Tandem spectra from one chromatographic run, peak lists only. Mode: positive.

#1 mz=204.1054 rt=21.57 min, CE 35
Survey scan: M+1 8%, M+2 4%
187.0171 -> I=100
158.0967 -> I=7
100.1748 -> I=5

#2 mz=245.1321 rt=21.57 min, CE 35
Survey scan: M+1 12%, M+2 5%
227.1243 -> I=100
216.0145 -> I=99
170.0240 -> I=54
203.1089 -> I=33
217.0380 -> I=29
175.9276 -> I=14
209.1825 -> I=13
171.1441 -> I=12
203.9551 -> I=11
187.1485 -> I=11
185.2268 -> I=10
217.8991 -> I=10
149.0327 -> I=8
191.1473 -> I=7
181.0675 -> I=7
130.0498 -> I=6
228.1629 -> I=5
156.9876 -> I=5
230.0935 -> I=5
158.9021 -> I=4
188.1729 -> I=4
201.0275 -> I=4

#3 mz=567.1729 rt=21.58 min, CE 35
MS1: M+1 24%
273.2154 -> I=100
405.1071 -> I=43
434.8928 -> I=40
506.1547 -> I=35
417.1528 -> I=23
549.1623 -> I=21
459.0159 -> I=17
404.4906 -> I=16
315.1197 -> I=16
548.3619 -> I=16
506.7980 -> I=13
369.1214 -> I=10
386.9432 -> I=7
425.3126 -> I=7
297.2192 -> I=6
446.9799 -> I=5
531.3109 -> I=5
522.4948 -> I=4
381.0944 -> I=4
285.1414 -> I=4
255.1567 -> I=3
398.8570 -> I=3

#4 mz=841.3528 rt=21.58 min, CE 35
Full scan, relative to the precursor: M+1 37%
679.0947 -> I=100
647.2462 -> I=39
809.2372 -> I=37
522.2503 -> I=14
629.1094 -> I=9
661.3783 -> I=8
464.2758 -> I=7
791.1498 -> I=7
490.2201 -> I=6
643.1934 -> I=6
773.2560 -> I=6
508.0851 -> I=5
652.1734 -> I=5
611.2993 -> I=4
823.1431 -> I=2
684.2791 -> I=2

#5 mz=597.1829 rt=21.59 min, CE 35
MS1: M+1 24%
417.1892 -> I=100
273.0577 -> I=83
578.8864 -> I=51
434.9794 -> I=42
315.0223 -> I=28
399.2167 -> I=25
381.0582 -> I=12
339.1144 -> I=10
368.9522 -> I=10
195.0555 -> I=9
285.0910 -> I=8
297.1609 -> I=8
434.2712 -> I=7
553.1280 -> I=5
398.4244 -> I=3
288.9043 -> I=3
561.2856 -> I=2
564.3078 -> I=2
331.3701 -> I=2

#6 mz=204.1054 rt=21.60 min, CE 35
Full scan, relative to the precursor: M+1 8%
187.0696 -> I=100
158.1332 -> I=8
100.1744 -> I=5

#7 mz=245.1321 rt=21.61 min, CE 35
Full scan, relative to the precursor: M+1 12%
227.1129 -> I=100
216.0949 -> I=99
170.0634 -> I=67
216.9861 -> I=36
203.2005 -> I=32
201.2252 -> I=22
236.0694 -> I=20
199.2493 -> I=18
200.2365 -> I=14
204.1837 -> I=12
181.0972 -> I=12
230.1375 -> I=11
190.0993 -> I=11
189.1846 -> I=11
213.1536 -> I=8
174.1931 -> I=7
185.2146 -> I=7
142.0486 -> I=6
225.2188 -> I=6
201.9465 -> I=6
167.0188 -> I=5
125.0582 -> I=5

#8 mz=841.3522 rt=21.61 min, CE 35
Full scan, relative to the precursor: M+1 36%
679.1272 -> I=100
647.2333 -> I=45
809.1917 -> I=29
522.2117 -> I=15
629.1497 -> I=7
464.2338 -> I=7
643.2129 -> I=6
490.2283 -> I=6
773.1966 -> I=6
791.2422 -> I=5
661.2311 -> I=5
508.0699 -> I=5
611.3232 -> I=4
652.2637 -> I=3
684.3149 -> I=3
603.2008 -> I=2
337.1810 -> I=2

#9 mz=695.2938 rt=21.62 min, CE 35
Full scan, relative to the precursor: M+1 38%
677.1149 -> I=100
645.2620 -> I=31
663.2524 -> I=10
520.1943 -> I=7
506.1680 -> I=5
538.0421 -> I=4
627.1068 -> I=4
488.1524 -> I=3
659.2198 -> I=2

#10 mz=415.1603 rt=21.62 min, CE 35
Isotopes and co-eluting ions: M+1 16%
397.4033 -> I=100
396.3372 -> I=75
271.2753 -> I=46
317.2061 -> I=31
371.2394 -> I=30
286.0716 -> I=25
253.2747 -> I=25
251.1307 -> I=18
383.3032 -> I=11
254.0422 -> I=8
180.8712 -> I=8
233.1373 -> I=7
273.3200 -> I=6
311.3599 -> I=6
323.3343 -> I=6
401.0917 -> I=6
272.3380 -> I=6
353.2542 -> I=6
124.0855 -> I=5
223.2102 -> I=5
177.2032 -> I=5
162.9514 -> I=5

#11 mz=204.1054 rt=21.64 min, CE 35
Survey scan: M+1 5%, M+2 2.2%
187.0655 -> I=100
158.1826 -> I=8
100.1315 -> I=4

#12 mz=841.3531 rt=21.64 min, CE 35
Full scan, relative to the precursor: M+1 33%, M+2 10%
679.1718 -> I=100
647.2346 -> I=44
809.2638 -> I=30
522.1444 -> I=13
773.1321 -> I=8
490.1791 -> I=7
464.3015 -> I=6
643.1104 -> I=6
629.1199 -> I=5
791.2180 -> I=5
652.3327 -> I=4
508.0334 -> I=3
684.2088 -> I=3
611.2036 -> I=2
661.2825 -> I=2

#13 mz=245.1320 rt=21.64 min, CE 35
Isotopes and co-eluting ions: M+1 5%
227.0846 -> I=100
216.0855 -> I=95
202.8087 -> I=42
169.8863 -> I=35
199.0673 -> I=30
217.0703 -> I=27
201.1171 -> I=16
228.2463 -> I=13
145.1593 -> I=10
203.9071 -> I=10
175.9797 -> I=10
171.8069 -> I=9
197.0674 -> I=8
217.9831 -> I=7
142.1491 -> I=7
207.0774 -> I=6
146.8449 -> I=4
193.8329 -> I=4
143.0456 -> I=4
185.2267 -> I=4
181.2224 -> I=3
165.1278 -> I=2

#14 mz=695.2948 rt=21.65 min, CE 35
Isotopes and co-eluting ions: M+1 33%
677.1026 -> I=100
645.1684 -> I=32
663.1490 -> I=11
520.1780 -> I=7
627.1702 -> I=6
506.0146 -> I=4
538.2803 -> I=3
488.1675 -> I=2
462.1555 -> I=2

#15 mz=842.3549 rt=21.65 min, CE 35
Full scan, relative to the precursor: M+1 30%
680.2091 -> I=100
648.2094 -> I=43
810.2204 -> I=40
679.3305 -> I=24
647.3771 -> I=16
523.2656 -> I=11
774.1010 -> I=9
522.3131 -> I=8
630.2675 -> I=6
491.1506 -> I=5
465.2044 -> I=5
644.2699 -> I=5
792.2974 -> I=5
464.2136 -> I=4
490.1280 -> I=4
509.1801 -> I=4
662.2192 -> I=3
653.2014 -> I=3
620.1744 -> I=2
629.3366 -> I=2
612.2250 -> I=2
685.3161 -> I=2

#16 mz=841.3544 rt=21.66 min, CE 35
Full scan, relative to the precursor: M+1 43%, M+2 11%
679.3372 -> I=100
647.1794 -> I=45
809.2060 -> I=27
522.1749 -> I=13
678.7094 -> I=9
464.3167 -> I=8
773.2086 -> I=7
490.1483 -> I=6
643.2420 -> I=6
791.1135 -> I=5
629.2523 -> I=5
508.0246 -> I=4
611.3127 -> I=4
684.2338 -> I=3
652.3470 -> I=3

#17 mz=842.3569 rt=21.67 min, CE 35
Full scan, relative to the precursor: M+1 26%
680.1872 -> I=100
648.3930 -> I=40
810.3105 -> I=37
679.3038 -> I=23
647.6219 -> I=17
523.2194 -> I=11
774.2545 -> I=9
522.0884 -> I=7
630.2258 -> I=7
491.1696 -> I=6
792.2232 -> I=6
644.2227 -> I=5
509.1166 -> I=5
465.2438 -> I=5
490.1149 -> I=4
612.1912 -> I=4
685.2546 -> I=3
464.1897 -> I=3
653.3010 -> I=3
604.2263 -> I=3
508.0126 -> I=2

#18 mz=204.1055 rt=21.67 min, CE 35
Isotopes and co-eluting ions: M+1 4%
187.0641 -> I=100
158.0829 -> I=7
100.2110 -> I=5

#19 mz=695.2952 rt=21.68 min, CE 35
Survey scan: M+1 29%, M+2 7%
677.1248 -> I=100
645.2490 -> I=30
663.1597 -> I=10
520.2049 -> I=8
627.1696 -> I=5
505.9379 -> I=4
538.1829 -> I=3

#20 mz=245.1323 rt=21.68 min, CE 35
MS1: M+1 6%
216.0454 -> I=100
227.0755 -> I=47
170.0067 -> I=36
203.1902 -> I=27
204.0043 -> I=26
217.1125 -> I=20
199.0948 -> I=14
187.0837 -> I=11
185.1736 -> I=9
183.9556 -> I=8
172.8848 -> I=5
138.8932 -> I=5
183.2085 -> I=4
126.9929 -> I=4
188.8496 -> I=4
202.0021 -> I=4
181.1419 -> I=4
157.0789 -> I=4
218.2242 -> I=4
236.0995 -> I=3
123.1444 -> I=3
222.9998 -> I=2

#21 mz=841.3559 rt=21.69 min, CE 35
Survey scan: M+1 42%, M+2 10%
679.0983 -> I=100
647.2093 -> I=42
809.3400 -> I=24
522.2117 -> I=14
464.2203 -> I=6
629.2535 -> I=5
490.2458 -> I=5
791.2601 -> I=5
773.2290 -> I=5
508.0752 -> I=4
643.1740 -> I=4
611.3110 -> I=3
661.1088 -> I=2
652.2001 -> I=2

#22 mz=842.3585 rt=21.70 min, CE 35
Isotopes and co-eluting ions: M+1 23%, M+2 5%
680.2086 -> I=100
648.2009 -> I=42
810.2869 -> I=36
679.2370 -> I=21
647.2570 -> I=11
523.2880 -> I=9
774.2768 -> I=8
465.2840 -> I=6
644.2065 -> I=6
792.2643 -> I=5
522.3406 -> I=5
491.2939 -> I=5
630.3253 -> I=4
490.2369 -> I=4
612.2951 -> I=3
464.1761 -> I=3
824.1055 -> I=2
508.9960 -> I=2
620.2337 -> I=2
685.0923 -> I=2
653.4180 -> I=2
662.0625 -> I=2

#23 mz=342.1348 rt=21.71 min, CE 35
325.1615 -> I=100
205.0785 -> I=23
222.0915 -> I=22
204.1306 -> I=14
324.3168 -> I=13
306.1539 -> I=6
147.0733 -> I=6

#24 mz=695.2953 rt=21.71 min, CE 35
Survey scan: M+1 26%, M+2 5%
677.1135 -> I=100
645.2523 -> I=30
663.1640 -> I=11
520.1025 -> I=7
538.2526 -> I=5
506.3181 -> I=5
627.1880 -> I=4
641.1934 -> I=4
531.2925 -> I=3
659.2460 -> I=2
601.3212 -> I=2
462.1045 -> I=2
523.7905 -> I=2
488.2172 -> I=2

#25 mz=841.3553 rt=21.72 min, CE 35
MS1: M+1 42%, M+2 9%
679.1538 -> I=100
647.1551 -> I=44
809.1885 -> I=27
522.1055 -> I=14
464.1511 -> I=7
773.2698 -> I=6
508.0058 -> I=6
490.2366 -> I=5
643.1375 -> I=5
629.1739 -> I=5
791.2509 -> I=4
611.1833 -> I=3
684.1620 -> I=3
619.0914 -> I=3
652.2255 -> I=3
603.2259 -> I=3

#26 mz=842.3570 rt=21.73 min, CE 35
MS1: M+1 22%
680.2554 -> I=100
648.1951 -> I=45
810.2068 -> I=36
679.3082 -> I=26
523.1609 -> I=11
647.2474 -> I=11
522.2098 -> I=8
774.1708 -> I=7
792.2036 -> I=6
491.1849 -> I=5
644.2933 -> I=5
630.2685 -> I=4
465.1667 -> I=4
612.2459 -> I=3
464.0636 -> I=3
662.0843 -> I=3
509.0580 -> I=3
685.2053 -> I=3
653.0438 -> I=3
824.2214 -> I=2
620.2279 -> I=2

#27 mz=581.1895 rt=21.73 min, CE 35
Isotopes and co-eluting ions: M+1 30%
273.1350 -> I=100
435.1180 -> I=20
419.0665 -> I=13
417.0236 -> I=9
418.1166 -> I=7
563.2868 -> I=5
401.1005 -> I=5
562.3928 -> I=5
315.1872 -> I=4
545.1684 -> I=4
434.5026 -> I=3
368.1788 -> I=3
548.1450 -> I=3
297.2134 -> I=2
339.1648 -> I=2
367.3169 -> I=2
399.0178 -> I=2
383.1734 -> I=2
381.0979 -> I=2
195.1033 -> I=2

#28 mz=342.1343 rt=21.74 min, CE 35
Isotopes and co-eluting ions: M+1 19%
325.2237 -> I=100
205.1681 -> I=25
222.1600 -> I=21
324.3348 -> I=14
204.0818 -> I=10
147.0729 -> I=6
306.2117 -> I=5

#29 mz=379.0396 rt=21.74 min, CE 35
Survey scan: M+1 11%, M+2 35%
310.9522 -> I=100
309.9751 -> I=31

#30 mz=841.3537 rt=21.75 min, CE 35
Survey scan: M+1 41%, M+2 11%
679.2444 -> I=100
647.1542 -> I=36
809.2562 -> I=28
522.2349 -> I=12
773.2033 -> I=8
464.2331 -> I=6
629.2371 -> I=6
490.1677 -> I=5
643.1240 -> I=5
791.1983 -> I=4
508.0711 -> I=3
684.1509 -> I=3
619.2701 -> I=3
611.1204 -> I=3
652.2900 -> I=2

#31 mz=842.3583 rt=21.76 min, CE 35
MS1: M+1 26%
680.1980 -> I=100
648.2003 -> I=37
810.1421 -> I=36
679.4340 -> I=27
647.2071 -> I=12
523.1016 -> I=11
774.1860 -> I=8
522.1900 -> I=7
792.1597 -> I=6
491.2421 -> I=6
630.2827 -> I=5
644.0881 -> I=4
490.2306 -> I=4
465.1985 -> I=4
620.2521 -> I=3
464.2410 -> I=3
315.0646 -> I=3
629.6249 -> I=3
612.3635 -> I=3
653.3900 -> I=2
508.9751 -> I=2
514.9866 -> I=2

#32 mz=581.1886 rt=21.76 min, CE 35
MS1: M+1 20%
273.1720 -> I=100
562.4380 -> I=26
419.1548 -> I=20
434.9106 -> I=18
563.3498 -> I=10
416.9664 -> I=8
368.2365 -> I=8
315.0628 -> I=7
418.2913 -> I=6
401.1045 -> I=5
383.1361 -> I=5
548.0450 -> I=4
367.1284 -> I=4
544.9716 -> I=4
339.1686 -> I=3
527.0885 -> I=3
281.1505 -> I=2
332.1094 -> I=2
398.9044 -> I=2
461.0901 -> I=2
336.3867 -> I=2

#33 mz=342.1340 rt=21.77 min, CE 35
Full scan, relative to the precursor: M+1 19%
325.1236 -> I=100
205.0837 -> I=24
222.0825 -> I=23
324.3405 -> I=17
204.1474 -> I=14
147.0378 -> I=7
306.1859 -> I=6
274.0441 -> I=5

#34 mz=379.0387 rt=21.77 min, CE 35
310.9908 -> I=100
309.9933 -> I=31

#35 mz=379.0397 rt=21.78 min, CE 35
310.9545 -> I=100
309.9606 -> I=28

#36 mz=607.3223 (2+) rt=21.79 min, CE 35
395.2462 -> I=100
396.2015 -> I=13
363.2206 -> I=7
575.1710 -> I=5
589.0384 -> I=4
416.4212 -> I=3
578.4363 -> I=3

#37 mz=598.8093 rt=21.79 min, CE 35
580.1353 -> I=100
581.1635 -> I=37
436.1559 -> I=34
554.2650 -> I=33
555.2940 -> I=25
562.0989 -> I=21
533.7464 -> I=18
451.2508 -> I=17
397.3477 -> I=15
435.5283 -> I=13
558.9371 -> I=12
428.4047 -> I=10
350.0773 -> I=10
274.0869 -> I=9
416.1589 -> I=8
510.7079 -> I=8
437.3336 -> I=8
469.0917 -> I=8
420.4897 -> I=8
508.5447 -> I=7
332.2980 -> I=7
273.2931 -> I=7

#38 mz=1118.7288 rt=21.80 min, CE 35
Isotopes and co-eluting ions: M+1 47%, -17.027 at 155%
956.3623 -> I=100
1086.2344 -> I=62
776.0409 -> I=57
924.1141 -> I=39
1075.8363 -> I=39
804.3410 -> I=37
794.3677 -> I=34
952.3198 -> I=34
649.1544 -> I=34
1032.2887 -> I=33
978.4937 -> I=22
1014.4604 -> I=20
1099.6265 -> I=20
662.2966 -> I=16
1082.4625 -> I=16
870.5431 -> I=14
792.1703 -> I=13
792.9275 -> I=12
891.0707 -> I=10
904.2935 -> I=9
699.3826 -> I=8
554.9172 -> I=8

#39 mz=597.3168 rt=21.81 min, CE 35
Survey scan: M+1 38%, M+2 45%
553.2986 -> I=100
579.1068 -> I=81
273.2092 -> I=69
435.1842 -> I=36
561.0836 -> I=35
417.1422 -> I=34
349.1699 -> I=23
506.9261 -> I=18
515.6152 -> I=16
313.1695 -> I=14
339.0861 -> I=13
331.3894 -> I=12
295.2385 -> I=12
498.1344 -> I=11
558.8287 -> I=10
554.1489 -> I=10
535.2075 -> I=10
451.2938 -> I=9
399.2151 -> I=9
543.1445 -> I=9
381.1931 -> I=8
493.2344 -> I=8

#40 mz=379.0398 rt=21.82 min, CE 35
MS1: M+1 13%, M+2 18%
310.9762 -> I=100
309.9514 -> I=32

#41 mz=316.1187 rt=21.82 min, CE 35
163.0578 -> I=100
154.1742 -> I=38
137.1748 -> I=25
145.1443 -> I=2

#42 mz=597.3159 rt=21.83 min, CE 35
579.1428 -> I=100
553.2746 -> I=91
561.1286 -> I=31
349.1990 -> I=31
273.2430 -> I=30
331.1064 -> I=29
417.1244 -> I=27
435.1575 -> I=25
535.0453 -> I=24
515.5546 -> I=19
395.2153 -> I=19
543.2844 -> I=14
507.0335 -> I=11
517.2747 -> I=11
523.1714 -> I=10
339.2926 -> I=10
313.2340 -> I=9
582.0358 -> I=9
389.1014 -> I=9
399.2169 -> I=9
493.2811 -> I=9
498.5792 -> I=9

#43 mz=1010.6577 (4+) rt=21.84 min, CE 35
1307.3629 -> I=100
973.9695 -> I=44
1220.5448 -> I=41
1173.8979 -> I=41
1301.4330 -> I=34
980.6617 -> I=31
969.4216 -> I=30
1167.9541 -> I=29
1174.5909 -> I=29
994.2859 -> I=28
1212.6326 -> I=28
1308.1976 -> I=27
976.0640 -> I=27
992.3428 -> I=26
1266.5280 -> I=25
1267.1700 -> I=25
981.5077 -> I=25
1214.9198 -> I=25
1295.6692 -> I=20
1201.8180 -> I=19
1195.5208 -> I=19
1206.3142 -> I=18

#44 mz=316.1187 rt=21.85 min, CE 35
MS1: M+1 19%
163.0081 -> I=100
154.0609 -> I=36
137.1380 -> I=22
145.1193 -> I=2

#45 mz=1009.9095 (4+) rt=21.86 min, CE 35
1307.3540 -> I=100
973.8285 -> I=46
1174.2040 -> I=46
976.3105 -> I=44
1173.5396 -> I=41
980.7887 -> I=38
969.3042 -> I=36
1212.6228 -> I=35
1167.8722 -> I=32
1301.7223 -> I=27
1220.2439 -> I=23
1220.9512 -> I=23
971.9633 -> I=21
992.2579 -> I=21
1201.5148 -> I=20
1266.4441 -> I=20
1161.8937 -> I=19
1295.5577 -> I=19
1206.1079 -> I=18
1189.7191 -> I=18
1301.0905 -> I=15
967.6088 -> I=14

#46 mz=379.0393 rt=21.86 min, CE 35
310.9431 -> I=100
310.0154 -> I=34

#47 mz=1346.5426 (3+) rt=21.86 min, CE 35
1173.7455 -> I=100
1307.3206 -> I=24
1134.6519 -> I=14
1167.5237 -> I=12
1301.0977 -> I=11
1161.6530 -> I=11
1128.8427 -> I=10
1298.0608 -> I=9
1325.3923 -> I=8
1571.6067 -> I=7
1168.3273 -> I=7
1661.8101 -> I=7
1119.6722 -> I=7
1158.8987 -> I=6
1662.7401 -> I=6
1829.8336 -> I=6
1273.5439 -> I=5
1801.4828 -> I=5
1279.5876 -> I=5
1313.0492 -> I=5
1330.9041 -> I=5
1197.8708 -> I=5

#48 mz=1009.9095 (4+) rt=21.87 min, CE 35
1307.0690 -> I=100
1174.0245 -> I=46
980.5449 -> I=43
1212.0874 -> I=34
976.0526 -> I=28
1220.1080 -> I=28
1167.5886 -> I=27
1173.2750 -> I=24
973.5594 -> I=23
1301.1780 -> I=23
1266.5011 -> I=23
1260.4977 -> I=21
968.9590 -> I=19
1214.4636 -> I=18
971.7235 -> I=17
1201.3372 -> I=16
1206.2117 -> I=16
1220.8232 -> I=16
994.1041 -> I=16
964.6862 -> I=12
939.5361 -> I=11
996.5725 -> I=11

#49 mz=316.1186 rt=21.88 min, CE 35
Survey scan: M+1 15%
163.0326 -> I=100
154.0779 -> I=36
137.1155 -> I=24
145.1161 -> I=2

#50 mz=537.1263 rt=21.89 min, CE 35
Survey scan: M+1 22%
289.0613 -> I=100
518.9897 -> I=21
331.1743 -> I=13
501.0283 -> I=11
397.1275 -> I=10
313.0848 -> I=8
355.1761 -> I=6
195.1231 -> I=3
383.1254 -> I=3

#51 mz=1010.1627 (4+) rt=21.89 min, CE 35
1307.3165 -> I=100
1173.8337 -> I=87
976.2434 -> I=72
980.6995 -> I=64
1301.2069 -> I=46
1211.9965 -> I=41
1220.5803 -> I=38
969.5051 -> I=32
973.5852 -> I=31
1167.8728 -> I=26
971.6880 -> I=24
1201.5354 -> I=24
1295.2678 -> I=23
1206.0715 -> I=23
1266.2618 -> I=22
991.7799 -> I=20
964.7720 -> I=19
1208.7805 -> I=17
1162.2195 -> I=17
1195.4647 -> I=15
1295.9432 -> I=15
1306.6847 -> I=15

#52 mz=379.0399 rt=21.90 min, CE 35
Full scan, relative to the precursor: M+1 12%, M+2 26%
310.9586 -> I=100
310.0308 -> I=37

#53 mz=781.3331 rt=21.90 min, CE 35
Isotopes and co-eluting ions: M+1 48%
658.1555 -> I=100
479.2220 -> I=76
632.2090 -> I=75
315.2754 -> I=69
619.2431 -> I=46
763.2162 -> I=35
523.2923 -> I=32
628.2201 -> I=30
317.2769 -> I=20
468.1523 -> I=18
496.1923 -> I=13
616.1732 -> I=12
601.2755 -> I=9
303.2428 -> I=8
470.2307 -> I=8
494.2337 -> I=8
640.2858 -> I=7
478.5811 -> I=5
618.5961 -> I=5
345.1741 -> I=4
461.1318 -> I=4
300.1896 -> I=3

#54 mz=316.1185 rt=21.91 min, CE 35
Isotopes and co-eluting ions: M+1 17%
163.0223 -> I=100
154.0918 -> I=42
137.0403 -> I=25
145.0752 -> I=2

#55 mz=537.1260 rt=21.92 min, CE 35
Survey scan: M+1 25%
289.0587 -> I=100
519.0370 -> I=22
331.0957 -> I=13
501.0225 -> I=12
397.1074 -> I=10
313.1360 -> I=8
355.1946 -> I=6
383.1422 -> I=4
195.0031 -> I=3

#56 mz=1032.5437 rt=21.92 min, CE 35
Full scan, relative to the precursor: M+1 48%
1014.4615 -> I=100
576.5277 -> I=9
900.4398 -> I=8
396.3474 -> I=7
378.4568 -> I=5
870.5441 -> I=4
738.5204 -> I=3
558.4990 -> I=3

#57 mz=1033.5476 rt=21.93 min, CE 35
1015.4355 -> I=100
901.3660 -> I=11
577.4790 -> I=6
415.4324 -> I=5
414.3606 -> I=4
396.3506 -> I=4
397.4363 -> I=4
576.4507 -> I=3
871.5066 -> I=3
883.5173 -> I=2

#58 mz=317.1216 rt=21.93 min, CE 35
164.0473 -> I=100
163.0658 -> I=98
154.0910 -> I=42
155.1247 -> I=37
137.0774 -> I=27
138.1634 -> I=23
145.0664 -> I=2
145.9788 -> I=2

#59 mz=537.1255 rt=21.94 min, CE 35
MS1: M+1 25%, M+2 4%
289.0725 -> I=100
519.0387 -> I=20
331.0624 -> I=13
501.0635 -> I=12
397.1621 -> I=10
313.1104 -> I=8
355.1384 -> I=6
383.0541 -> I=3
195.0893 -> I=3
179.1234 -> I=2

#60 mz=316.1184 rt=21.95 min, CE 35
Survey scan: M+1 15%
163.0257 -> I=100
154.0868 -> I=37
137.1154 -> I=24

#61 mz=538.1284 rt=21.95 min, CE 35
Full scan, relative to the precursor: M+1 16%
289.0843 -> I=100
290.0921 -> I=85
520.0713 -> I=33
502.0249 -> I=16
519.0568 -> I=15
331.0909 -> I=12
332.1438 -> I=12
398.2897 -> I=12
314.2053 -> I=8
313.1093 -> I=8
356.0370 -> I=7
501.2112 -> I=7
397.1846 -> I=6
355.0723 -> I=4
195.1154 -> I=4
384.0944 -> I=3
179.0124 -> I=3
196.1374 -> I=3
153.1131 -> I=2
484.0817 -> I=2

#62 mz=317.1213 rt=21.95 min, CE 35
163.0833 -> I=100
164.0608 -> I=100
154.0545 -> I=38
155.1333 -> I=37
137.1072 -> I=27
138.1208 -> I=22
145.0876 -> I=3
146.0304 -> I=2

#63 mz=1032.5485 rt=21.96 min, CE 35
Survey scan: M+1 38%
1014.4958 -> I=100
900.4990 -> I=10
414.3851 -> I=10
576.5274 -> I=9
870.3741 -> I=5
378.4196 -> I=4
558.4170 -> I=3

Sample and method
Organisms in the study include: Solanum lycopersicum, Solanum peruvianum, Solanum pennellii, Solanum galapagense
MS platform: LTQ-FT (Thermo Fisher Scientific)
Sample: organism: Solanum pimpinellifolium; cultivar: LA1589; tissue: fruit
Study: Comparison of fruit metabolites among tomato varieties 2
